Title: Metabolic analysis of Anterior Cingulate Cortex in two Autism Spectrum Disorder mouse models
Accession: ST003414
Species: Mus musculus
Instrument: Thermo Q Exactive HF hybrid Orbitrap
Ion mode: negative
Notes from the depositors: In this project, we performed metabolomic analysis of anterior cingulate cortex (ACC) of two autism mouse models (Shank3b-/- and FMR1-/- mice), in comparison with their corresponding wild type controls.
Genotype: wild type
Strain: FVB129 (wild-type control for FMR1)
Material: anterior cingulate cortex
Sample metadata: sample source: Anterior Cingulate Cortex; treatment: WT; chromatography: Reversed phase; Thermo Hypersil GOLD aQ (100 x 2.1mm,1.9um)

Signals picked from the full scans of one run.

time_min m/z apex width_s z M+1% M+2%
12.69 260.8611 4.4e5 83 - - -
12.69 268.1924 4.2e5 16 - - -
12.69 143.9255 4.1e5 311 - - -
12.69 115.8991 3.2e5 9 - - -
12.69 287.2234 2.5e5 8 1 25 -
12.69 118.3080 1.9e5 5 - - -
12.69 639.0459 1.9e5 5 1 40 -
12.69 269.1764 1.7e5 22 - - -
12.69 343.8840 1.5e5 67 - - -
12.69 527.2091 1.4e5 4 - - -
12.69 118.5562 1.3e5 5 - - -
12.69 582.1304 1.1e5 5 - - -
12.69 485.2363 1.1e5 5 - - -
12.70 349.2027 7.2e5 4 1 25 -
12.70 335.2235 5.7e5 10 1 24 -
12.70 199.8515 4.6e5 102 - - -
12.70 297.1173 3.5e5 4 - - -
12.70 176.0203 2.1e5 239 - - -
12.70 277.1814 1.7e5 4 - - -
12.70 941.5138 1.2e5 3 - - -
12.71 202.9495 1.7e5 113 - - -
12.72 115.9440 2.8e5 3 - - -
12.72 331.2498 1.1e5 4 - - -
12.73 183.1395 5.1e5 7 1 10 -
12.73 447.1356 1.9e5 4 - - -
12.73 229.1814 1.8e5 4 - - -
12.76 327.2185 1.4e5 7 - - -
12.76 371.2640 1.3e5 18 - - -
12.76 116.9072 1.3e5 1 - - -
12.77 115.9441 2.9e5 6 - - -
12.77 375.0220 1.4e5 3 - - -
12.77 261.8613 1.3e5 60 - - -
12.78 407.2813 2.4e5 4 1 30 -
12.78 344.8804 1.7e5 67 - - -
12.78 316.7797 9.7e5 92 - - -
12.78 281.1434 1.6e5 4 - - -
12.80 115.8981 2.9e5 9 - - -
12.80 299.7769 1.7e5 89 - - -
12.80 314.7854 1.6e5 72 - - -
12.80 234.8204 1.2e5 53 - - -
